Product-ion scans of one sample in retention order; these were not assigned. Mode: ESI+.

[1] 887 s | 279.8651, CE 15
(100.9563,356)
(112.9191,393)
(128.0604,450)
(132.9064,337)
(134.0954,749)
(154.1419,375)
(166.9405,450)
(174.8796,337)
(183.8902,369)
(201.0455,999)
(201.0532,305)
(203.0574,580)
(205.8668,937)
(209.8730,785)
(211.1369,431)
(217.8649,580)
(220.8884,506)
(227.8842,787)

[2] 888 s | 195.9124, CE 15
(112.9235,416)
(112.9810,208)
(115.0897,208)
(116.9766,264)
(120.9507,999)
(136.9305,365)
(136.9346,481)
(156.9760,930)
(165.9866,264)
(176.1028,250)
(181.8318,444)
(187.1351,220)
(193.8690,194)

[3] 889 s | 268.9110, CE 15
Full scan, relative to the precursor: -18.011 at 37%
(131.9532,338)
(132.9027,393)
(149.9088,240)
(150.9139,251)
(151.9062,393)
(163.9057,556)
(182.9370,229)
(185.8868,274)
(186.9196,315)
(188.8784,273)
(190.8760,480)
(192.8767,371)
(196.9853,240)
(207.1670,251)
(208.8977,327)
(209.8714,305)
(209.9384,316)
(210.8856,999)

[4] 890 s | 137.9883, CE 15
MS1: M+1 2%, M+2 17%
(100.9552,999)

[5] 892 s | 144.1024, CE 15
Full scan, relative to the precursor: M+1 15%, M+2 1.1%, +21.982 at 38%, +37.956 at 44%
(144.1042,999)
(144.1077,355)
(144.3503,397)

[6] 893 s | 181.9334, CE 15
(101.9919,500)
(102.4639,999)
(103.4174,466)

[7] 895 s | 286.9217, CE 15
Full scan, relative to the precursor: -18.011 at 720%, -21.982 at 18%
(150.9165,38)
(157.9000,50)
(189.8656,55)
(192.8711,106)
(193.8673,69)
(197.8822,70)
(209.8740,999)
(210.8751,73)
(211.8662,139)
(211.8857,36)
(212.8716,81)
(227.8809,230)
(227.8904,42)
(228.8845,66)
(230.8879,40)
(246.8889,41)
(250.8956,51)
(268.8226,38)

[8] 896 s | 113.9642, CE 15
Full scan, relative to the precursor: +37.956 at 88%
(100.4995,328)
(103.4063,388)
(104.1673,901)
(104.4081,999)
(107.7400,622)

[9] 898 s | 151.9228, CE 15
(103.1616,946)
(113.9684,999)

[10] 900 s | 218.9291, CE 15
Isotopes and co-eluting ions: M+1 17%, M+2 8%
(103.0911,342)
(109.9702,215)
(118.9212,333)
(128.0556,369)
(130.9035,234)
(131.0960,333)
(138.9398,657)
(143.0740,332)
(149.0110,198)
(150.9168,414)
(151.9207,999)
(151.9246,455)
(161.1133,351)
(166.0967,234)
(167.8427,360)
(188.7859,252)
(203.1602,270)
(210.1028,207)

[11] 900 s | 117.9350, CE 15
(103.0555,999)

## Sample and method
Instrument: Waters SYNAPT G2-S
